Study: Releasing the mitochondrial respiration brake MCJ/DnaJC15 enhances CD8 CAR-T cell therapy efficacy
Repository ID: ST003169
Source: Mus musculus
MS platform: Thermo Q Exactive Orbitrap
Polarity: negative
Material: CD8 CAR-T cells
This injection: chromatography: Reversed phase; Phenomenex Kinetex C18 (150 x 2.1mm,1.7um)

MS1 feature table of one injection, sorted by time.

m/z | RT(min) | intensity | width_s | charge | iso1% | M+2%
714.844 | 0.70 | 6.0e5 | 2 | - | - | -
608.859 | 0.70 | 5.6e5 | 2 | - | - | -
564.915 | 0.70 | 4.4e5 | 2 | - | - | -
662.831 | 0.70 | 4.3e5 | 2 | - | - | -
390.881 | 0.70 | 4.3e5 | 3 | - | - | -
596.840 | 0.70 | 4.0e5 | 2 | - | - | -
782.831 | 0.70 | 3.9e5 | 2 | - | - | -
676.846 | 0.70 | 3.4e5 | 2 | - | - | -
699.881 | 0.70 | 3.1e5 | 2 | - | - | -
744.834 | 0.70 | 2.8e5 | 2 | - | - | -
820.892 | 0.70 | 2.6e5 | 2 | - | - | -
542.868 | 0.70 | 2.4e5 | 2 | - | - | -
450.907 | 0.70 | 2.2e5 | 2 | - | - | -
702.850 | 0.70 | 2.1e5 | 2 | - | - | -
182.043 | 0.70 | 2.1e5 | 3 | - | - | -
65.433 | 0.70 | 2.0e5 | 2 | - | - | -
765.874 | 0.70 | 1.9e5 | 2 | - | - | -
474.881 | 0.70 | 1.9e5 | 2 | - | - | -
105.017 | 0.70 | 1.8e5 | 3 | - | - | -
720.789 | 0.70 | 1.8e5 | 1 | - | - | -
733.874 | 0.70 | 1.8e5 | 2 | - | - | -
760.860 | 0.70 | 1.8e5 | 1 | - | - | -
664.828 | 0.70 | 1.7e5 | 2 | - | - | -
484.871 | 0.70 | 1.6e5 | 2 | - | - | -
554.887 | 0.70 | 1.6e5 | 2 | - | - | -
698.932 | 0.70 | 1.5e5 | 2 | - | - | -
721.850 | 0.70 | 1.5e5 | 1 | 1 | 72 | -
801.860 | 0.70 | 1.4e5 | 1 | - | - | -
768.847 | 0.70 | 1.4e5 | 2 | - | - | -
346.937 | 0.70 | 6.0e5 | 2 | - | - | -
752.904 | 0.70 | 5.9e5 | 2 | - | - | -
128.960 | 0.70 | 4.8e5 | 4 | - | - | -
630.945 | 0.70 | 4.6e5 | 2 | - | - | -
496.928 | 0.70 | 4.0e5 | 2 | - | - | -
700.891 | 0.70 | 3.0e5 | 2 | - | - | -
692.872 | 0.70 | 2.8e5 | 2 | - | - | -
704.895 | 0.70 | 2.1e5 | 1 | - | - | -
776.866 | 0.70 | 2.1e5 | 3 | - | - | -
730.818 | 0.70 | 2.0e5 | 3 | - | - | -
772.882 | 0.70 | 2.0e5 | 2 | - | - | -
66.991 | 0.70 | 1.9e5 | 2 | - | - | -
154.062 | 0.70 | 1.8e5 | 3 | - | - | -
775.854 | 0.70 | 1.7e5 | 2 | - | - | -
700.858 | 0.70 | 1.7e5 | 2 | - | - | -
888.878 | 0.70 | 1.6e5 | 2 | - | - | -
770.838 | 0.70 | 1.6e5 | 2 | - | - | -
360.953 | 0.70 | 1.6e5 | 2 | - | - | -
498.886 | 0.70 | 1.4e5 | 2 | - | - | -
766.919 | 0.70 | 1.4e5 | 1 | - | - | -
844.852 | 0.70 | 1.3e5 | 2 | - | - | -
841.849 | 0.70 | 1.3e5 | 1 | - | - | -
843.841 | 0.70 | 1.2e5 | 2 | - | - | -
671.881 | 0.70 | 1.1e5 | 1 | - | - | -
672.859 | 0.71 | 6.1e5 | 2 | - | - | -
686.875 | 0.71 | 6.0e5 | 2 | - | - | -
806.876 | 0.71 | 5.5e5 | 2 | - | - | -
740.846 | 0.71 | 3.0e5 | 2 | - | - | -
792.860 | 0.71 | 2.9e5 | 2 | - | - | -
120.032 | 0.71 | 2.7e5 | 5 | - | - | -
874.863 | 0.71 | 2.7e5 | 2 | - | - | -
697.887 | 0.71 | 2.1e5 | 2 | - | - | -
731.881 | 0.71 | 2.0e5 | 2 | - | - | -
768.878 | 0.71 | 2.0e5 | 2 | - | - | -
518.894 | 0.71 | 2.0e5 | 2 | - | - | -
830.838 | 0.71 | 2.0e5 | 2 | - | - | -
808.834 | 0.71 | 2.0e5 | 2 | - | - | -
860.847 | 0.71 | 1.9e5 | 1 | - | - | -
746.875 | 0.71 | 1.7e5 | 2 | - | - | -
707.866 | 0.71 | 1.5e5 | 1 | - | - | -
98.025 | 0.71 | 1.3e5 | 5 | - | - | -
734.852 | 0.71 | 1.3e5 | 2 | - | - | -
688.833 | 0.71 | 9.2e4 | 2 | - | - | -
558.887 | 0.71 | 5.6e5 | 2 | - | - | -
632.903 | 0.71 | 5.0e5 | 2 | - | - | -
754.863 | 0.71 | 4.8e5 | 2 | - | - | -
626.875 | 0.71 | 3.3e5 | 3 | - | - | -
422.912 | 0.71 | 2.8e5 | 3 | - | - | -
640.890 | 0.71 | 2.7e5 | 2 | - | - | -
694.863 | 0.71 | 2.7e5 | 3 | - | - | -
382.920 | 0.71 | 2.3e5 | 3 | - | - | -
822.849 | 0.71 | 2.2e5 | 2 | - | - | -
552.858 | 0.71 | 2.1e5 | 2 | - | - | -
328.948 | 0.71 | 2.0e5 | 2 | - | - | -
438.944 | 0.71 | 1.8e5 | 2 | - | - | -
586.882 | 0.71 | 1.6e5 | 2 | - | - | -
131.083 | 0.71 | 1.5e5 | 3 | - | - | -
799.867 | 0.71 | 1.2e5 | 2 | - | - | -
724.852 | 0.71 | 1.1e5 | 1 | - | - | -
840.870 | 0.71 | 1.1e5 | 2 | - | - | -
113.981 | 0.71 | 1.1e5 | 3 | - | - | -
773.861 | 0.71 | 1.1e5 | 1 | - | - | -
532.910 | 0.71 | 8.9e4 | 2 | - | - | -
490.900 | 0.71 | 4.8e5 | 2 | - | - | -
424.928 | 0.71 | 3.8e5 | 2 | - | - | -
708.878 | 0.71 | 2.4e5 | 2 | - | - | -
504.915 | 0.71 | 2.1e5 | 2 | - | - | -
572.903 | 0.71 | 1.9e5 | 2 | - | - | -
370.956 | 0.71 | 1.9e5 | 3 | - | - | -
634.861 | 0.71 | 1.9e5 | 2 | - | - | -
581.029 | 0.71 | 1.8e5 | 2 | - | - | -
